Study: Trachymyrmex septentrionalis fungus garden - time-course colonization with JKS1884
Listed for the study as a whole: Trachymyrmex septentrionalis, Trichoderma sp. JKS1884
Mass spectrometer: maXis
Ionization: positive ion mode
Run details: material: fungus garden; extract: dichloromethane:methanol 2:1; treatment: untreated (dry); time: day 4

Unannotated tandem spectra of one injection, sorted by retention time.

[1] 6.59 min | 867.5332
m/z:
454.2652 626.4272 369.2127 381.2508 667.3825 612.4088 455.2696 296.1981 681.3967 509.3101
Abundance:
1.00 0.57 0.55 0.54 0.37 0.36 0.33 0.31 0.27 0.25

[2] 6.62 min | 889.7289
m/z:
445.3674 427.3550 512.3062 300.1558 413.2369 446.3664 296.1960 428.3592 282.1444 381.2476
Abundance:
1.00 0.70 0.54 0.52 0.49 0.33 0.29 0.28 0.20 0.19

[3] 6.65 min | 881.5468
m/z:
498.2922 612.4085 725.4212 300.1536 413.2367 184.0755 381.2478 499.2954 853.5444 296.1956
Abundance:
1.00 0.69 0.60 0.49 0.41 0.37 0.31 0.28 0.26 0.25

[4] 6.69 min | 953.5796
m/z:
769.4818 770.4856 440.2484 738.4146 653.3619 355.1962 739.4160 851.4941 771.4867 395.2638
Abundance:
1.00 0.42 0.34 0.30 0.27 0.21 0.13 0.11 0.11 0.10

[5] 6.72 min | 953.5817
m/z:
769.4841 440.2514 770.4860 355.1979 738.4129 653.3665 739.4154 282.1810 395.2641 851.4979
Abundance:
1.00 0.49 0.41 0.36 0.35 0.33 0.18 0.15 0.14 0.13

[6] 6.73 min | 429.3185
m/z:
429.3163 107.0872 253.1994 119.0906 147.1236 149.1354 202.1082 393.3499 171.1177 135.0843
Abundance:
1.00 0.18 0.17 0.15 0.13 0.13 0.12 0.12 0.11 0.11

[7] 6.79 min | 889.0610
m/z:
512.3069 413.2381 300.1548 739.4326 612.4059 513.3127 622.3989 381.2474 613.4077 853.5526
Abundance:
1.00 0.65 0.44 0.39 0.38 0.31 0.29 0.22 0.20 0.20

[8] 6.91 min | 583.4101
m/z:
583.4090 163.0522 284.3318 340.3157 123.0628 153.0586 131.0893 107.0938 211.1443 152.0838
Abundance:
1.00 0.13 0.02 0.02 0.02 0.02 0.01 0.01 0.01 0.01

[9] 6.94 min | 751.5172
m/z:
751.5174 184.0759 284.3323 131.0915 104.1112 175.1552 221.1321 149.1277 573.3322 481.3205
Abundance:
1.00 0.28 0.15 0.08 0.06 0.06 0.06 0.05 0.05 0.05

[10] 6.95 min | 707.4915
m/z:
707.4911 184.0755 185.0778 191.1032 335.2172 705.4525 261.1465 221.1746 163.1144 229.1460
Abundance:
1.00 0.39 0.08 0.07 0.06 0.05 0.05 0.04 0.04 0.04

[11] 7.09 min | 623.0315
m/z:
623.0320 540.0055 477.9894 558.0167 393.9693 475.9922 455.9869 415.9702 413.9760 541.0098
Abundance:
1.00 0.97 0.37 0.31 0.22 0.20 0.18 0.16 0.14 0.12

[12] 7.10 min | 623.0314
m/z:
623.0320 540.0048 477.9870 558.0142 393.9704 475.9911 455.9856 413.9767 415.9729 541.0084
Abundance:
1.00 0.97 0.39 0.32 0.27 0.22 0.19 0.18 0.13 0.13

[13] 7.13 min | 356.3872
m/z:
338.3761 296.3315 356.3872 339.3820 297.3332 184.0757 354.4036 354.3666 100.1179 206.1924
Abundance:
1.00 0.30 0.22 0.20 0.12 0.09 0.05 0.05 0.04 0.03

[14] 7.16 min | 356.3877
m/z:
338.3768 296.3303 339.3817 356.3869 297.3326 184.0757 354.3708 354.4135
Abundance:
1.00 0.31 0.15 0.15 0.11 0.10 0.07 0.03

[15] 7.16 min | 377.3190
m/z:
157.1034 377.3186 159.1189 171.1199 149.1359 251.1799 158.1081 142.0803 160.1242 197.1342
Abundance:
1.00 0.63 0.57 0.14 0.12 0.11 0.11 0.09 0.08 0.08

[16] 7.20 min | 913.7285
m/z:
191.1813 439.3562 411.3611 203.1809 249.1855 440.3604 412.3645 205.1971 192.1853 189.1671
Abundance:
1.00 0.91 0.70 0.49 0.47 0.26 0.21 0.13 0.13 0.13

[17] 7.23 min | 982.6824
m/z:
467.3217 368.2533 524.3424 340.2593 346.2609 525.3469 468.3219 369.2565 255.1703 270.2150
Abundance:
1.00 0.81 0.75 0.44 0.28 0.26 0.25 0.21 0.20 0.18

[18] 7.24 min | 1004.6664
m/z:
1004.6641 758.5235 163.1138 191.1811 588.3882 515.3231 251.1290 283.1470 149.0984 307.1830
Abundance:
1.00 0.11 0.06 0.05 0.05 0.05 0.05 0.04 0.04 0.04

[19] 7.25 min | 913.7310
m/z:
191.1811 411.3582 203.1786 439.3550 249.1867 412.3648 440.3592 217.1967 163.1498 235.1659
Abundance:
1.00 0.80 0.55 0.55 0.51 0.36 0.31 0.22 0.20 0.18

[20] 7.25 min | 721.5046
m/z:
721.5074 184.0768 577.5139 578.5255 719.4774 719.4323 185.0799 337.2722 393.2152 109.1052
Abundance:
1.00 0.27 0.05 0.05 0.04 0.04 0.04 0.03 0.02 0.02

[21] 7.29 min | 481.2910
m/z:
481.2910 355.2230 356.2266 373.2368
Abundance:
1.00 0.64 0.12 0.02

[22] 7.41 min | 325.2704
m/z:
325.2709 165.1334 109.1057 185.1374 284.3268 259.2068 277.2228 235.1737 135.1193 175.1447
Abundance:
1.00 0.09 0.08 0.06 0.05 0.05 0.05 0.04 0.04 0.04

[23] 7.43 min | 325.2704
m/z:
325.2717 160.1308 148.1272 105.0780 225.1133 204.0729 308.3336 107.0566 107.0858 119.0858
Abundance:
1.00 0.18 0.17 0.13 0.12 0.11 0.11 0.11 0.10 0.10

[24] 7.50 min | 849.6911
m/z:
436.3385 184.0751 437.3427 438.3445
Abundance:
1.00 0.78 0.24 0.05

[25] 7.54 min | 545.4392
m/z:
163.1514 181.1617 135.1213 237.2218 527.4305 209.1905 273.2060 109.1062 219.2120 139.1150
Abundance:
1.00 0.83 0.58 0.58 0.43 0.43 0.41 0.37 0.37 0.35

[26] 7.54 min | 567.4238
m/z:
567.4206 564.6428 565.6471 368.3535 564.5547 565.4460 123.1233 256.2989 147.1210 177.1346
Abundance:
1.00 0.26 0.12 0.03 0.02 0.02 0.02 0.02 0.01 0.01

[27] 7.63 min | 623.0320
m/z:
540.0059 623.0325 477.9901 558.0142 393.9683 475.9915 455.9879 413.9766 415.9702 331.9531
Abundance:
1.00 0.94 0.39 0.35 0.21 0.20 0.19 0.13 0.13 0.12

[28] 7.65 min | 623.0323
m/z:
623.0317 540.0062 477.9885 558.0166 393.9694 455.9854 475.9947 413.9764 415.9720 331.9550
Abundance:
1.00 0.96 0.43 0.30 0.23 0.20 0.19 0.17 0.14 0.11

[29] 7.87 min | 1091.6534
m/z:
1091.6432 589.3378 587.3566 617.3616 493.3907 1089.6343 265.1401 477.2531 501.2831 920.5333
Abundance:
1.00 0.41 0.35 0.34 0.33 0.32 0.30 0.30 0.30 0.29

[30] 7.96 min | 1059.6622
m/z:
1059.6592 901.5684 971.5685 813.4711 755.4764 1057.6497 643.3810 405.2239 972.5814 629.3643
Abundance:
1.00 0.39 0.39 0.33 0.32 0.27 0.26 0.25 0.24 0.23

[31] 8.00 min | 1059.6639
m/z:
1059.6658 901.5685 589.3331 902.5672 615.3510 1013.6270 109.1066 813.4775 333.2021 319.1512
Abundance:
1.00 0.68 0.64 0.50 0.50 0.49 0.46 0.45 0.44 0.41

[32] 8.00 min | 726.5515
m/z:
184.0748 274.2530 257.2280 275.2374 245.2275 587.5358 546.4846 145.1073 276.2428 185.0761
Abundance:
1.00 0.21 0.13 0.11 0.09 0.07 0.07 0.06 0.05 0.05

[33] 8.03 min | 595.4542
m/z:
592.6736 595.4557 593.6770 396.3813 593.4787 109.1061 147.1180 135.1202 149.1370 227.1277
Abundance:
1.00 0.58 0.51 0.14 0.14 0.10 0.09 0.06 0.04 0.04

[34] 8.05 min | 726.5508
m/z:
184.0748 274.2533 275.2369 257.2267 145.1038 245.2246 272.2575 292.2646 193.1972 587.5400
Abundance:
1.00 0.25 0.15 0.14 0.10 0.08 0.06 0.05 0.05 0.04

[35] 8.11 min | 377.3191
m/z:
157.1038 159.1193 377.3188 158.1075 149.1353 171.1182 197.1342 142.0807 251.1793 252.1856
Abundance:
1.00 0.54 0.53 0.11 0.11 0.09 0.08 0.08 0.07 0.07

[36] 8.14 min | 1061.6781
m/z:
1061.6810 973.5911 974.5963 813.4868 901.5679 1059.6589 903.5778 1027.6804 333.2056 843.5597
Abundance:
1.00 0.59 0.37 0.14 0.13 0.12 0.12 0.12 0.12 0.11

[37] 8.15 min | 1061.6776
m/z:
1061.6744 973.5884 974.5970 903.5877 813.4733 755.4717 333.1992 629.3661 901.5717 975.5967
Abundance:
1.00 0.58 0.28 0.22 0.19 0.12 0.12 0.11 0.11 0.11

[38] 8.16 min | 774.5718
m/z:
184.0746 138.0939 286.2740 290.2466 243.2112 274.2427 560.5043 131.0900 257.2245 308.2613
Abundance:
1.00 0.45 0.34 0.21 0.16 0.15 0.14 0.13 0.13 0.11

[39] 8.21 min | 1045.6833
m/z:
1045.6781 957.5945 958.6013 885.5591 303.2344 1043.6793 886.5729 887.5934 959.5928 797.4751
Abundance:
1.00 0.53 0.22 0.22 0.19 0.19 0.16 0.15 0.14 0.13

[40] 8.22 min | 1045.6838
m/z:
1045.6842 957.5945 958.5957 885.5673 797.4826 1043.6780 867.5632 755.4726 886.5775 715.4568
Abundance:
1.00 0.50 0.32 0.21 0.20 0.18 0.17 0.16 0.14 0.13

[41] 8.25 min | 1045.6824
m/z:
1045.6838 303.2335 536.6146 1043.6718 537.3110 333.2044 885.5694 958.5809 883.5611 629.3572
Abundance:
1.00 0.82 0.56 0.55 0.28 0.26 0.26 0.26 0.22 0.21

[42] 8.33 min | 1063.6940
m/z:
1063.6887 903.5706 589.3296 1061.6720 904.5820 587.3528 933.5521 889.5603 615.3521 729.4567
Abundance:
1.00 0.17 0.12 0.12 0.11 0.10 0.10 0.10 0.10 0.09

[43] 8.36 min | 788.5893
m/z:
184.0751 138.0943 300.2902 290.2472 274.2504 257.2263 308.2576 273.2199 275.2368 185.0780
Abundance:
1.00 0.30 0.29 0.18 0.12 0.12 0.12 0.12 0.11 0.10

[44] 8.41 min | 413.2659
m/z:
413.2628 301.1399 133.1039 189.0144 157.1009 411.3636 159.1199 95.0938 145.1054 213.1646
Abundance:
1.00 0.77 0.34 0.31 0.31 0.30 0.30 0.23 0.19 0.17

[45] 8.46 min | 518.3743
m/z:
361.1928 305.1317 417.2561 362.1965 418.2566 473.3186 249.0699 474.3231
Abundance:
1.00 0.35 0.34 0.20 0.10 0.09 0.07 0.04

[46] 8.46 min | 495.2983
m/z:
495.2970 268.2996 296.3275 135.1190 493.5426 203.1444 133.1021 457.3554 175.1152 127.0588
Abundance:
1.00 0.07 0.05 0.04 0.04 0.03 0.03 0.03 0.03 0.03

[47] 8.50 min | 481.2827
m/z:
481.2825 328.3560 237.0574 348.1850 95.0917 135.1217 97.1064 121.1047 283.2666 284.3298
Abundance:
1.00 0.02 0.01 0.01 0.01 0.01 0.01 0.01 0.01 0.01

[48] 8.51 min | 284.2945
m/z:
284.2929 266.2813 98.1012 267.2887 95.0924 97.1036 224.2384 183.1951 96.0888 140.1482
Abundance:
1.00 0.21 0.06 0.06 0.03 0.02 0.02 0.02 0.02 0.02

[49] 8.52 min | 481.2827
m/z:
481.2821 256.2984 121.0995 328.3568 448.4228 163.1490 479.5502 305.3339 161.1330 219.1431
Abundance:
1.00 0.06 0.05 0.05 0.05 0.05 0.04 0.04 0.04 0.04

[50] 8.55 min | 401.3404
m/z:
135.1202 275.2730 163.1501 401.3423 177.1650 149.1359 95.0905 121.1056 107.0882 276.2762
Abundance:
1.00 0.82 0.34 0.32 0.22 0.21 0.17 0.15 0.14 0.12

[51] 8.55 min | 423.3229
m/z:
423.3208 338.3723 356.3918 272.2921 203.1833 109.1065 133.0679 408.3279 122.0684 229.1964
Abundance:
1.00 0.22 0.22 0.15 0.14 0.13 0.08 0.07 0.07 0.07

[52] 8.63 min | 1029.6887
m/z:
941.6007 1029.6898 853.5127 942.6071 781.4814 629.3643 335.2180 923.5968 854.5160 303.2351
Abundance:
1.00 0.74 0.53 0.40 0.33 0.29 0.27 0.24 0.22 0.19

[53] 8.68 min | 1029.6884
m/z:
1029.6886 941.5994 629.3676 942.5999 741.4661 335.2175 755.4768 589.3384 333.2003 643.3807
Abundance:
1.00 0.86 0.55 0.50 0.36 0.31 0.30 0.28 0.28 0.27

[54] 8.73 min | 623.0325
m/z:
540.0057 623.0327 451.3393 477.9904 558.0157 393.9704 455.9867 475.9920 415.9744 413.9744
Abundance:
1.00 1.00 0.40 0.35 0.33 0.19 0.19 0.18 0.13 0.13

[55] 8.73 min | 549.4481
m/z:
549.4462 296.3366 547.4337 267.2670 284.3276 534.6027 547.3906 494.0294 300.3193 298.3419
Abundance:
1.00 0.30 0.21 0.14 0.09 0.06 0.05 0.05 0.05 0.04

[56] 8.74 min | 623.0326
m/z:
623.0332 540.0063 477.9877 558.0179 451.3395 475.9940 393.9703 455.9877 413.9760 415.9732
Abundance:
1.00 0.89 0.36 0.31 0.29 0.22 0.17 0.15 0.14 0.12

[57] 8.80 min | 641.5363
m/z:
163.1503 181.1602 209.1913 407.3532 389.3390 379.3184 121.1076 361.3050 135.1200 109.1067
Abundance:
1.00 0.87 0.65 0.60 0.49 0.43 0.30 0.25 0.25 0.25

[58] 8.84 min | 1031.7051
m/z:
1031.6987 943.6149 944.6123 755.4717 741.4684 813.4754 405.2237 335.2183 557.3532 589.3364
Abundance:
1.00 0.93 0.73 0.40 0.36 0.35 0.30 0.28 0.27 0.27

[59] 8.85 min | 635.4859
m/z:
547.3968 213.0755 395.2764 548.3994 617.4775 635.4846 618.4777 323.2588 409.2917 465.3575
Abundance:
1.00 0.51 0.44 0.36 0.27 0.25 0.13 0.11 0.10 0.10

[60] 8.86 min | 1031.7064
m/z:
1031.7008 589.3390 943.6137 741.4596 743.4763 901.5725 587.3514 687.4733 557.3411 944.6241
Abundance:
1.00 0.62 0.41 0.35 0.33 0.31 0.27 0.27 0.27 0.27

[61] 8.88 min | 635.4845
m/z:
507.3633 213.0748 395.2787 547.3981 508.3701 635.4929 617.4778 495.3639 548.4018 618.4767
Abundance:
1.00 0.43 0.41 0.37 0.31 0.24 0.23 0.16 0.15 0.15

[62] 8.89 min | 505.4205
m/z:
284.3290 256.3046 503.4071 213.1228 119.0883 98.0095 120.0845 258.1608 220.1702 149.0666
Abundance:
1.00 0.67 0.61 0.29 0.29 0.25 0.25 0.23 0.23 0.22

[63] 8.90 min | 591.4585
m/z:
503.3693 504.3701 351.2490 573.4481 591.4561 169.0489 574.4497 451.3370 475.3773 333.1640
Abundance:
1.00 0.31 0.24 0.22 0.19 0.16 0.10 0.09 0.07 0.06

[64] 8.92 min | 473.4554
m/z:
95.0916 135.1192 121.1063 109.1063 107.0910 149.1352 97.1065 317.3184 123.1215 419.4210
Abundance:
1.00 0.91 0.86 0.85 0.68 0.68 0.52 0.37 0.35 0.34

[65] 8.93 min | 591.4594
m/z:
503.3690 351.2499 504.3727 573.4489 169.0485 591.4551 574.4460 407.3107 451.3380 352.2526
Abundance:
1.00 0.46 0.31 0.30 0.24 0.22 0.13 0.12 0.12 0.09

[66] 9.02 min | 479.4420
m/z:
479.4396 328.3512 121.1006 217.0507 356.3865 195.1110 159.1272 137.0925 95.0918 256.3001
Abundance:
1.00 0.22 0.12 0.11 0.10 0.10 0.09 0.09 0.09 0.09

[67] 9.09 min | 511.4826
m/z:
508.5806 509.5838 135.1200 415.4274 121.1055 149.1362 95.0913 109.1067 433.4375 416.4334
Abundance:
1.00 0.92 0.46 0.35 0.35 0.17 0.16 0.13 0.11 0.08

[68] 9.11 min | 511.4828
m/z:
508.5810 509.5815 135.1207 121.1049 415.4292 109.1058 149.1366 95.0914 284.3300 256.2998
Abundance:
1.00 0.80 0.18 0.13 0.11 0.08 0.08 0.07 0.05 0.04

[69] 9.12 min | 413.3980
m/z:
394.4406 395.4419 353.3924 100.1168 352.3953 396.4473 394.3909 149.1373 411.3589 338.3823
Abundance:
1.00 0.32 0.09 0.08 0.08 0.06 0.05 0.05 0.05 0.04

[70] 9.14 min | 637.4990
m/z:
507.3648 508.3611 634.6865 635.6951 395.2885 356.3852 635.4824 509.3681 339.2125 109.1065
Abundance:
1.00 0.19 0.12 0.08 0.07 0.05 0.05 0.05 0.05 0.04

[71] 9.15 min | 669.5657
m/z:
163.1507 181.1597 237.2210 379.3216 361.3079 417.3719 435.3813 95.0923 121.1051 209.1916
Abundance:
1.00 1.00 0.47 0.46 0.43 0.39 0.38 0.25 0.25 0.24

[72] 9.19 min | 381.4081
m/z:
340.3539 111.1224 338.3768 97.1066 267.2733 95.0949 130.1246 379.3773 268.3014 97.0718
Abundance:
1.00 0.93 0.60 0.42 0.42 0.30 0.30 0.22 0.20 0.20

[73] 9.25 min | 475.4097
m/z:
475.4093 242.1715 111.1216 155.1161 177.1306 236.1403 281.2188 167.0735 313.1288 111.0582
Abundance:
1.00 0.03 0.02 0.02 0.02 0.02 0.02 0.02 0.02 0.02

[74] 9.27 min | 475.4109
m/z:
475.4112 473.3936 473.3449 473.2804 165.0555 190.1126 109.0700 215.1763 123.0779 456.3893
Abundance:
1.00 0.31 0.04 0.03 0.03 0.02 0.02 0.02 0.02 0.02

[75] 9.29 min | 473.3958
m/z:
473.3947 471.3608 120.0910 419.3703 175.1485 122.0922 369.2747 363.1638 220.1101 365.3122
Abundance:
1.00 0.05 0.02 0.02 0.02 0.02 0.02 0.02 0.02 0.01

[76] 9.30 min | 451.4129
m/z:
300.3305 105.0772 123.0869 432.4569 347.3257 121.1083 433.3991 124.0895 95.0919 405.3705
Abundance:
1.00 0.90 0.76 0.61 0.54 0.49 0.44 0.40 0.36 0.35

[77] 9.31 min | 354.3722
m/z:
354.3723 312.3614
Abundance:
1.00 0.02

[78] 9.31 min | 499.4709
m/z:
413.4134 133.1047 147.1192 431.4231 161.1349 109.1061 121.1068 175.1501 95.0911 135.1202
Abundance:
1.00 0.83 0.76 0.66 0.65 0.61 0.54 0.52 0.51 0.47

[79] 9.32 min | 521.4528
m/z:
521.4514 268.3064 519.4544 239.2377 518.4438 270.3170 207.0991 109.1081 284.3326 225.1178
Abundance:
1.00 0.11 0.08 0.06 0.06 0.06 0.06 0.05 0.05 0.04

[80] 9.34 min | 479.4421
m/z:
479.4425 328.3549 95.0956 284.3287 256.2964 137.0986 119.0893 228.2747 356.3873 181.0048
Abundance:
1.00 0.17 0.04 0.03 0.03 0.02 0.02 0.02 0.02 0.02

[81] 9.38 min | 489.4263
m/z:
489.4263 487.4096
Abundance:
1.00 0.34

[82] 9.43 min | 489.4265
m/z:
489.4255 487.4081 304.1992 162.1305 454.4315 201.1284 125.0992 307.8183 117.0770 135.0889
Abundance:
1.00 0.40 0.02 0.02 0.02 0.02 0.02 0.02 0.02 0.02

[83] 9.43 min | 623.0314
m/z:
540.0062 623.0323 477.9878 558.0178 475.9918 393.9699 455.9864 415.9724 413.9745 331.9517
Abundance:
1.00 0.97 0.42 0.35 0.28 0.28 0.21 0.18 0.17 0.12

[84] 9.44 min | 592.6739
m/z:
592.6736 310.3095 327.3340 590.6617 309.3246 311.3143 328.3377 124.0890 284.3243 341.3952
Abundance:
1.00 0.23 0.06 0.05 0.04 0.03 0.02 0.01 0.01 0.01

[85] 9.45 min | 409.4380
m/z:
368.3870 394.4388 352.3942 121.0684 95.0901 137.1361 369.3946 175.1527 135.1168 147.0831
Abundance:
1.00 0.85 0.63 0.32 0.26 0.25 0.21 0.16 0.15 0.15

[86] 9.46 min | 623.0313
m/z:
623.0327 540.0049 477.9919 558.0200 393.9720 475.9946 415.9720 455.9875 413.9732 331.9519
Abundance:
1.00 1.00 0.40 0.26 0.23 0.19 0.17 0.17 0.14 0.12

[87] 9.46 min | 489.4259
m/z:
489.4245 487.4107 487.3610 191.1830 296.2936 443.3897 109.1164 229.1504 183.1214 485.2941
Abundance:
1.00 0.43 0.19 0.09 0.07 0.05 0.05 0.05 0.05 0.05

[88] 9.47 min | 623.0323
m/z:
623.0322 540.0058 477.9894 558.0153 455.9894 393.9700 415.9719 475.9860 331.9538 413.9726
Abundance:
1.00 0.94 0.36 0.28 0.24 0.23 0.17 0.16 0.16 0.14

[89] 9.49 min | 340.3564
m/z:
340.3563 322.3456 98.1059 323.3510 97.1048 295.3155 95.0944 224.2369 294.3112 200.1988
Abundance:
1.00 0.13 0.02 0.02 0.02 0.01 0.01 0.01 0.01 0.01

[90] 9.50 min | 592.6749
m/z:
592.6733 310.3105 590.6618 311.3117 327.3376 340.3951 309.3261 145.0341 272.2945 133.1084
Abundance:
1.00 0.26 0.06 0.05 0.03 0.03 0.02 0.01 0.01 0.01

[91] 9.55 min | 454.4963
m/z:
300.3248 301.3284 452.5205 282.3195 338.3741 95.0894 107.0902
Abundance:
1.00 0.39 0.27 0.10 0.08 0.04 0.04

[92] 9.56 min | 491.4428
m/z:
491.4406 489.4273 110.0389 284.3334 181.1016 489.3031 224.8960 331.3257 448.4547 196.1398
Abundance:
1.00 0.50 0.03 0.03 0.03 0.03 0.02 0.02 0.02 0.02

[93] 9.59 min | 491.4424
m/z:
491.4417 489.4275 489.3252 471.4219
Abundance:
1.00 0.37 0.01 0.01

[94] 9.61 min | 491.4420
m/z:
491.4421 489.4250
Abundance:
1.00 0.50

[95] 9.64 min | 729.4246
m/z:
497.2777 498.2798 233.1541 441.2197 201.1287 184.0768 499.2808 337.2727
Abundance:
1.00 0.26 0.19 0.11 0.07 0.06 0.05 0.04

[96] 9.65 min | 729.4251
m/z:
497.2788 498.2810 233.1538 441.2153 201.1299 499.2867 184.0753 337.2715 234.1566 442.2162
Abundance:
1.00 0.31 0.20 0.11 0.07 0.05 0.05 0.04 0.04 0.03

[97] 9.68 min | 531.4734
m/z:
531.4765 529.4634 283.2629 284.3340 109.1060 363.1639 151.1531 240.2469 135.1213 229.1461
Abundance:
1.00 0.25 0.03 0.02 0.02 0.01 0.01 0.01 0.01 0.01

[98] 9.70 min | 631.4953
m/z:
474.3113 530.3746 586.4366 475.3153 418.2497 531.3785 587.4407 419.2534 476.3185 362.1882
Abundance:
1.00 0.72 0.33 0.30 0.26 0.23 0.12 0.06 0.05 0.05

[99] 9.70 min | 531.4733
m/z:
531.4743 529.4568 284.2672 149.0558 474.3085
Abundance:
1.00 0.43 0.02 0.02 0.02

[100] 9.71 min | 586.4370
m/z:
474.3110 418.2497 475.3152 530.3727 362.1879 419.2529 531.3778 476.3201 306.1235 363.1866
Abundance:
1.00 0.44 0.34 0.26 0.14 0.13 0.12 0.05 0.04 0.04
